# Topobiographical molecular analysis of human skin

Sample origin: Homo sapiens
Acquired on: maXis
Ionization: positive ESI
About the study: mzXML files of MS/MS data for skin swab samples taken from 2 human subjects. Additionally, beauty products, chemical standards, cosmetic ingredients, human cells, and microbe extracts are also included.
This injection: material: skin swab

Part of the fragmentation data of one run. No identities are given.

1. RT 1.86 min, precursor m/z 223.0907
- strong (above 30% of base peak): 223.094
- medium (5-30%): 97.116; 104.053; 105.034; 106.032; 108.062; 108.994; 109.976; 120.052; 123.117; 132.090; 142.957; 144.100; 153.014; 158.080; 163.109; 165.016; 170.960; 175.063; 179.068; 182.053; 189.055; 194.036; 194.083; 197.010; 207.134; 220.992; 221.080

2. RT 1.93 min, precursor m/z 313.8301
- strong (above 30% of base peak): 105.034; 149.060
- medium (5-30%): 101.074; 150.061; 279.134; 293.920; 313.833
- weak (below 5%): 117.071; 123.077; 188.998; 194.091; 209.115; 223.059; 223.093; 241.216; 257.185; 289.276; 311.132; 312.148

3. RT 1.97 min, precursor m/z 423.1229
- strong (above 30% of base peak): 123.044; 139.038; 223.095; 291.085
- medium (5-30%): 117.059; 119.051; 143.053; 147.044; 152.064; 161.059; 165.054; 201.114; 225.111; 231.236; 237.114; 256.176; 268.088; 273.086; 277.115; 284.041; 292.086; 293.094; 298.155; 347.126; 353.178; 359.091; 365.135; 401.219

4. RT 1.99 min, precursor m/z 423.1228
- strong (above 30% of base peak): 139.039; 291.086
- medium (5-30%): 123.044; 151.039; 165.056; 223.096; 225.117; 243.069; 249.075; 272.081; 274.082; 292.085; 343.997; 365.127; 416.868
- weak (below 5%): 124.047; 137.023; 144.086; 147.045; 173.054; 173.157; 189.009; 224.094; 235.058; 331.102; 333.044; 359.180; 419.734

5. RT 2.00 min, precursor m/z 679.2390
- strong (above 30% of base peak): 337.104; 365.134; 366.137
- medium (5-30%): 338.104; 339.105
- weak (below 5%): 310.046; 367.142; 367.201; 392.116; 651.545

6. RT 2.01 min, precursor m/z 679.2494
- strong (above 30% of base peak): 337.104; 365.135; 366.138
- medium (5-30%): 338.107; 368.137
- weak (below 5%): 291.084; 417.083

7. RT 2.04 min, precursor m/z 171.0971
- strong (above 30% of base peak): 171.098
- medium (5-30%): 109.030; 112.013; 125.096; 141.054; 169.049
- weak (below 5%): 93.031; 95.044; 96.049; 109.061; 109.102; 110.064; 110.105; 111.080; 123.078; 124.083; 125.064; 126.030; 131.032; 131.057; 131.973; 133.067; 135.085; 142.058; 143.114; 153.090; 161.079; 169.091

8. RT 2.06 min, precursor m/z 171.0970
- strong (above 30% of base peak): 171.100
- medium (5-30%): 111.006; 123.080; 125.059; 126.032; 135.079; 141.054; 169.050
- weak (below 5%): 97.065; 99.046; 109.063; 109.113; 110.030; 111.078; 112.010; 125.093; 132.010; 133.003; 142.057; 142.960; 149.054; 150.012; 151.039; 151.063; 154.974; 157.082; 159.054; 169.084

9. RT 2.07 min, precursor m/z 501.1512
- strong (above 30% of base peak): 501.156
- medium (5-30%): 109.065; 120.065; 147.080; 158.082; 182.082; 189.056; 189.143; 203.057; 207.139; 232.999; 233.063; 239.176; 241.135; 241.892; 283.117; 286.112; 290.077; 303.077; 311.132; 330.032; 344.135; 361.665; 371.041; 381.982; 438.943; 467.105; 498.728

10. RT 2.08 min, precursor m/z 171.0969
- strong (above 30% of base peak): 171.099
- medium (5-30%): 123.078; 126.030; 141.054; 169.048
- weak (below 5%): 91.051; 95.051; 105.033; 105.066; 107.085; 111.005; 113.939; 113.968; 125.060; 126.098; 127.032; 127.070; 135.042; 137.030; 137.067; 142.057; 146.059; 149.946; 151.039; 151.074; 155.039; 157.054; 169.084

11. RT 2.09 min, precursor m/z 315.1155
- strong (above 30% of base peak): 105.033; 149.059
- medium (5-30%): 98.974; 108.023; 128.063; 141.061; 150.060; 151.041; 163.040; 171.097; 171.153; 179.034; 181.086; 185.081; 185.145; 197.128; 198.081; 209.085; 211.074; 221.086; 223.087; 227.086; 232.066; 263.053; 278.105; 297.119; 298.161; 299.122

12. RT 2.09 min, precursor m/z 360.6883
- strong (above 30% of base peak): 105.033; 163.075
- medium (5-30%): 106.034; 115.077; 123.043; 164.077; 167.035; 167.072; 171.096; 181.051; 211.083; 212.026; 268.088; 315.058; 316.970; 319.065; 329.032; 341.033; 343.152; 344.158; 346.137; 346.685; 351.932; 353.156; 356.183; 357.943; 358.112; 360.691

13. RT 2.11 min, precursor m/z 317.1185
- strong (above 30% of base peak): 105.033; 149.059; 171.098
- medium (5-30%): 98.974; 119.048; 125.057; 149.115; 150.061; 157.131; 158.999; 165.029; 172.104; 175.024; 205.121; 209.080; 211.078; 223.083; 236.105; 263.091; 279.143; 281.099; 281.187; 291.094; 295.104; 297.132; 299.120; 302.222; 306.127

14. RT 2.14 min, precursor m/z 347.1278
- strong (above 30% of base peak): 185.081
- medium (5-30%): 110.036; 125.059; 153.054; 154.060; 155.065; 163.076; 165.049; 186.081; 303.132
- weak (below 5%): 107.038; 139.040; 155.090; 163.040; 164.079; 173.044; 181.056; 187.091; 189.061; 190.063; 193.050; 194.052; 216.083; 259.066; 287.159; 289.099; 291.162; 328.091

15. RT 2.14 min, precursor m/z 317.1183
- strong (above 30% of base peak): 149.058
- medium (5-30%): 105.033; 121.098; 125.060; 136.047; 138.060; 139.038; 150.060; 151.061; 153.048; 155.062; 167.034; 171.098; 178.064; 181.081; 193.057; 209.076; 223.053; 227.093; 233.048; 242.019; 250.052; 251.085; 263.091; 265.142; 279.136; 281.100; 282.094

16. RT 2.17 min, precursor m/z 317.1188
- strong (above 30% of base peak): 105.033; 149.059
- medium (5-30%): 106.034; 110.036; 131.049; 133.026; 135.042; 137.062; 147.041; 151.063; 154.066; 167.067; 171.098; 176.114; 193.055; 194.055; 195.062; 197.077; 199.101; 209.084; 211.076; 247.102; 251.092; 263.088; 279.136; 281.101; 282.097; 284.101

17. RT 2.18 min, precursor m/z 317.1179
- strong (above 30% of base peak): 105.033; 149.059; 150.063; 209.081
- medium (5-30%): 106.040; 123.044; 133.029; 135.046; 136.102; 147.044; 151.065; 159.112; 167.066; 171.098; 177.051; 179.063; 185.134; 191.040; 193.079; 194.056; 197.080; 219.101; 254.200; 263.090; 265.069; 279.139; 281.102; 298.099

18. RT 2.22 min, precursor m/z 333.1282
- strong (above 30% of base peak): 105.033; 137.059; 149.059; 167.069
- medium (5-30%): 106.042; 117.005; 123.044; 129.109; 130.900; 132.083; 134.035; 144.081; 150.065; 153.046; 155.087; 163.078; 167.019; 168.074; 172.109; 188.066; 195.081; 238.147; 260.069; 261.069; 269.085; 271.088; 295.144; 303.125

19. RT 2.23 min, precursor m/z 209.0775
- strong (above 30% of base peak): 149.062; 209.078
- medium (5-30%): 99.046; 103.056; 105.031; 107.050; 111.046; 111.080; 147.039; 149.095; 151.076; 153.092; 154.083; 155.028; 156.044; 157.029; 167.109; 169.125; 171.083; 178.064; 189.135; 191.108; 193.050; 193.076; 194.057; 207.063; 207.099; 207.135

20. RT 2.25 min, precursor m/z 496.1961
- strong (above 30% of base peak): 185.080; 209.079
- medium (5-30%): 123.038; 125.059; 133.050; 139.035; 145.040; 153.054; 154.060; 166.062; 181.047; 186.083; 219.019; 227.091; 241.140; 251.126; 281.103; 281.137; 282.104; 297.144; 299.111; 307.148; 311.115; 317.120; 337.106; 338.100; 347.135; 453.126

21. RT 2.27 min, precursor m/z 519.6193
- strong (above 30% of base peak): 337.102; 519.623
- medium (5-30%): 129.101; 134.043; 143.112; 177.050; 186.122; 209.089; 219.101; 251.125; 255.028; 266.995; 267.122; 271.114; 279.120; 283.143; 297.191; 315.121; 323.230; 338.117; 340.123; 397.227; 414.232; 430.185; 449.544; 471.249; 494.275; 517.171

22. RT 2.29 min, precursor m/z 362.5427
- strong (above 30% of base peak): 105.033; 163.075; 164.080
- medium (5-30%): 107.044; 123.044; 143.117; 144.112; 163.030; 176.101; 181.051; 183.119; 191.040; 201.035; 204.085; 232.068; 240.142; 291.131; 307.095; 312.114; 314.074; 320.099; 326.175; 327.210; 338.878; 343.153; 344.159; 356.868; 360.184

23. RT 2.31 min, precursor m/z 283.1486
- strong (above 30% of base peak): 281.132; 283.150
- medium (5-30%): 103.076; 109.102; 114.030; 122.034; 137.099; 151.075; 154.027; 159.138; 165.060; 169.094; 177.091; 179.985; 181.053; 185.151; 187.166; 193.073; 202.099; 207.143; 219.104; 221.120; 225.107; 237.111; 247.234; 249.152; 265.137; 266.086

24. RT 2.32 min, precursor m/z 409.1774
- strong (above 30% of base peak): 409.182
- medium (5-30%): 109.027; 136.075; 139.041; 151.034; 167.063; 167.107; 169.140; 172.918; 193.123; 197.030; 209.081; 213.049; 219.087; 226.155; 239.121; 240.133; 241.985; 242.189; 252.087; 259.038; 267.154; 268.091; 312.192; 350.203; 367.191; 380.123; 407.182

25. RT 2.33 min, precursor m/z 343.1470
- strong (above 30% of base peak): 105.033; 163.075
- medium (5-30%): 106.035; 164.079; 181.046; 193.071; 249.113; 341.163; 341.192; 343.146
- weak (below 5%): 97.067; 104.074; 130.870; 151.035; 151.073; 165.029; 165.054; 165.080; 187.095; 187.142; 206.059; 221.110; 225.108; 230.071; 247.102; 261.135; 277.088; 309.136

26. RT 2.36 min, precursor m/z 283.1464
- strong (above 30% of base peak): 229.125; 265.139; 281.136
- medium (5-30%): 107.050; 111.082; 121.062; 125.098; 134.039; 135.120; 139.115; 141.090; 149.098; 165.082; 183.098; 191.107; 193.073; 193.123; 202.088; 209.083; 241.018; 247.141; 248.270; 249.146; 261.000; 263.232; 265.114; 266.146; 277.038

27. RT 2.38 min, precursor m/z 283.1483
- strong (above 30% of base peak): 281.136; 283.150
- medium (5-30%): 101.060; 103.074; 105.074; 124.050; 125.030; 127.084; 151.043; 153.057; 159.114; 167.071; 167.907; 168.144; 172.059; 177.010; 195.100; 196.074; 210.125; 211.095; 219.095; 227.077; 231.076; 243.233; 247.131; 249.138; 265.140; 266.131

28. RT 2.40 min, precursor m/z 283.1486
- strong (above 30% of base peak): 281.135; 283.151
- medium (5-30%): 82.105; 191.106; 231.052; 237.126; 247.135; 251.094; 265.142
- weak (below 5%): 127.039; 149.134; 153.056; 153.091; 159.116; 164.080; 166.085; 169.016; 179.069; 183.995; 191.178; 193.120; 207.119; 219.135; 245.075; 249.149; 254.076; 266.135; 267.005

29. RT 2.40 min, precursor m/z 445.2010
- strong (above 30% of base peak): 265.143
- medium (5-30%): 111.043; 128.063; 130.078; 141.069; 149.094; 155.106; 159.081; 173.098; 193.084; 217.121; 247.129; 266.144; 267.150; 426.256
- weak (below 5%): 93.072; 106.077; 116.056; 121.065; 129.073; 133.102; 145.105; 168.100; 199.110; 235.135; 250.077; 251.091; 265.189

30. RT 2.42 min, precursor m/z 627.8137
- strong (above 30% of base peak): 283.150; 365.133; 627.819
- medium (5-30%): 88.045; 133.070; 237.119; 271.127; 286.136; 297.165; 298.143; 309.126; 311.150; 320.103; 325.203; 337.193; 365.180; 365.806; 366.139; 369.192; 369.226; 370.245; 379.119; 394.201; 408.242; 411.720; 412.213; 480.227; 571.302

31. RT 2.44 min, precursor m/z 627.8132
- strong (above 30% of base peak): 627.821
- medium (5-30%): 253.091; 283.151
- weak (below 5%): 110.069; 129.067; 140.027; 197.161; 201.118; 221.076; 229.119; 244.126; 284.155; 290.148; 337.195; 343.196; 352.159; 365.132; 366.136; 369.188; 390.218; 411.702; 447.240; 458.216; 480.220; 481.222; 503.789; 579.293; 580.296

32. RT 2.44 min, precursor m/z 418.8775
- strong (above 30% of base peak): 106.050; 110.072; 221.079; 253.090; 352.161; 383.869; 412.881; 413.216; 413.880; 418.878
- medium (5-30%): 101.078; 129.103; 187.103; 197.075; 203.066; 206.067; 209.141; 249.109; 250.080; 281.090; 324.235; 343.202; 364.856; 369.186; 379.708; 384.201; 401.160; 417.149

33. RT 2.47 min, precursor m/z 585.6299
- strong (above 30% of base peak): 585.634
- medium (5-30%): 129.103; 221.079
- weak (below 5%): 110.070; 126.053; 130.106; 159.108; 181.057; 186.122; 189.083; 199.070; 201.127; 203.066; 217.079; 253.094; 253.121; 283.154; 314.176; 315.197; 325.157; 352.159; 365.134; 390.719; 414.275; 426.230; 458.226; 553.800; 579.298

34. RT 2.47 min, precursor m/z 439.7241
- strong (above 30% of base peak): 106.049; 221.077; 430.470; 430.726; 434.974; 435.226; 435.474; 439.728
- medium (5-30%): 110.071; 129.103; 141.103; 163.088; 170.106; 187.104; 189.087; 225.135; 229.118; 235.084; 253.091; 267.154; 285.155; 311.208; 315.200; 353.153; 408.960; 430.972; 435.971; 437.227

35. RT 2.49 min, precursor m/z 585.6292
- strong (above 30% of base peak): 585.635
- medium (5-30%): 181.049; 203.068; 217.080; 221.076; 283.154; 323.142; 337.103
- weak (below 5%): 106.049; 129.100; 159.110; 187.105; 189.086; 228.179; 245.075; 267.118; 281.134; 298.199; 307.126; 338.115; 339.172; 352.166; 365.132; 366.129; 436.916; 481.734; 495.259; 550.300

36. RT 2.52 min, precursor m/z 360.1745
- strong (above 30% of base peak): 105.033; 163.074
- medium (5-30%): 164.081; 167.068; 201.125; 227.158; 292.809; 303.076
- weak (below 5%): 93.039; 106.032; 137.025; 149.061; 162.023; 165.052; 182.056; 221.083; 231.166; 285.107

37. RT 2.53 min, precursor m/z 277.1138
- strong (above 30% of base peak): 120.080; 166.086; 231.111
- medium (5-30%): 97.065; 125.059; 126.044; 127.077; 132.062; 137.057; 139.073; 149.025; 153.098; 165.090; 167.050; 169.125; 181.051; 182.077; 187.098; 211.074; 223.131; 225.062; 225.088; 225.151; 232.117; 237.068; 241.147; 259.092; 275.198

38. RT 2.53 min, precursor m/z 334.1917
- strong (above 30% of base peak): 149.059; 150.061
- medium (5-30%): 92.060; 105.033; 106.035; 108.865; 123.083; 132.103; 151.069; 160.133; 167.037; 167.070; 170.096; 175.076; 177.079; 201.127; 203.093; 221.142; 226.006; 228.040; 242.059; 247.169; 250.080; 253.060; 263.159; 315.128; 317.150; 318.057

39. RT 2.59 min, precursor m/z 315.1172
- strong (above 30% of base peak): 105.033; 149.059
- medium (5-30%): 105.082; 106.035; 107.044; 118.078; 121.063; 146.076; 150.063; 151.038; 161.061; 188.077; 189.086; 199.069; 211.074; 225.091; 241.086; 244.127; 251.119; 265.143; 279.138; 281.137; 293.136; 295.082; 295.136; 296.088; 297.156; 313.128

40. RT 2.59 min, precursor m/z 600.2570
- strong (above 30% of base peak): 249.111; 267.122
- medium (5-30%): 123.042; 137.055; 138.025; 151.036; 153.051; 157.062; 159.080; 185.057; 192.077; 204.079; 235.092; 250.111; 252.133; 253.130; 257.102; 282.141; 283.114; 283.154; 301.177; 365.133; 367.147; 411.164; 424.673; 471.286; 518.296; 592.006

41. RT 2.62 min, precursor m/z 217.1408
- strong (above 30% of base peak): 115.054; 155.105; 189.089; 191.102; 217.143
- medium (5-30%): 109.098; 111.044; 125.098; 127.077; 128.029; 131.047; 137.096; 146.071; 149.102; 151.041; 155.060; 157.066; 158.072; 159.085; 173.126; 174.136; 175.082; 179.106; 181.128; 183.101; 199.102; 199.132; 215.130

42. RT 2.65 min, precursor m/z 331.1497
- strong (above 30% of base peak): 105.033; 149.059
- medium (5-30%): 114.058; 139.076; 150.062; 159.076; 161.066; 167.072; 177.158; 181.094; 198.067; 207.097; 210.066; 219.141; 233.096; 237.102; 239.074; 245.075; 249.113; 259.098; 266.089; 275.198; 277.144; 278.154; 285.112; 287.122; 329.109; 329.218

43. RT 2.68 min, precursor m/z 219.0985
- strong (above 30% of base peak): 189.089; 219.099
- medium (5-30%): 102.945; 105.033; 109.013; 116.065; 119.050; 127.054; 129.066; 130.074; 131.087; 132.058; 143.069; 155.069; 155.106; 158.005; 158.065; 158.112; 159.080; 165.093; 165.123; 169.063; 173.081; 175.073; 178.043; 191.103; 197.013; 201.088

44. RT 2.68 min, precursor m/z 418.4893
- strong (above 30% of base peak): 129.100; 132.101; 138.130; 163.060; 167.065; 169.086; 209.121; 237.175; 257.163; 266.093; 269.095; 301.145; 303.085; 305.115; 339.127; 359.234; 376.881; 385.471; 385.967; 393.984; 402.247; 413.749; 414.816; 415.987; 416.229; 416.299; 416.385; 418.488

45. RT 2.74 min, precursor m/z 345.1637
- strong (above 30% of base peak): 105.033; 163.074; 181.050
- medium (5-30%): 106.035; 122.035; 128.066; 131.051; 133.063; 137.060; 140.046; 141.090; 151.074; 164.080; 165.079; 177.088; 182.050; 192.033; 203.104; 265.062; 293.184; 325.089; 343.101
- weak (below 5%): 94.037; 99.043; 125.097; 138.037; 145.045; 225.038

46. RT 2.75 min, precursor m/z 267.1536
- strong (above 30% of base peak): 265.141; 267.157
- medium (5-30%): 91.053; 136.093; 161.094; 167.105; 191.107; 207.097; 231.138; 235.052; 235.110; 237.114; 249.112; 249.149; 265.100
- weak (below 5%): 97.063; 105.068; 119.085; 148.126; 156.094; 167.137; 173.067; 177.163; 183.146; 205.123; 207.139; 231.100; 247.055

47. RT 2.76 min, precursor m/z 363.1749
- strong (above 30% of base peak): 137.058; 163.074
- medium (5-30%): 94.041; 95.085; 104.059; 105.032; 106.040; 108.019; 121.062; 122.036; 147.048; 153.051; 164.074; 167.071; 181.087; 189.091; 192.077; 197.008; 203.108; 209.072; 223.139; 226.083; 282.913; 291.097; 295.131; 313.108; 327.164; 345.138

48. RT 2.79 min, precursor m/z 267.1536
- strong (above 30% of base peak): 267.156
- medium (5-30%): 249.110; 249.146; 265.142
- weak (below 5%): 95.081; 105.074; 108.085; 115.053; 116.060; 132.056; 137.067; 144.055; 147.081; 151.039; 171.122; 174.102; 177.058; 179.066; 181.059; 187.074; 191.099; 194.082; 207.142; 209.115; 223.092; 227.029; 231.135; 248.097

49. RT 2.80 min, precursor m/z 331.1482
- strong (above 30% of base peak): 105.033; 149.058
- medium (5-30%): 106.035; 137.061; 150.064; 151.037; 151.075; 155.105; 189.092; 199.076; 209.120; 210.066; 219.118; 223.073; 226.056; 249.125; 257.191; 271.009; 275.198; 282.094; 283.104; 285.116; 286.099; 287.127; 288.135; 295.137; 305.091; 308.081

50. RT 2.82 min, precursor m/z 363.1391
- strong (above 30% of base peak): 105.033; 137.058; 163.074; 164.079; 317.137
- medium (5-30%): 133.062; 147.046; 162.070; 165.054; 167.069; 170.078; 171.085; 182.088; 205.092; 235.113; 237.086; 257.117; 259.169; 263.146; 276.086; 277.109; 282.099; 285.107; 287.123; 309.153; 313.106; 315.126; 345.135

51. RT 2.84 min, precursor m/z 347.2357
- strong (above 30% of base peak): 185.114
- medium (5-30%): 137.061; 163.074; 186.117
- weak (below 5%): 133.063
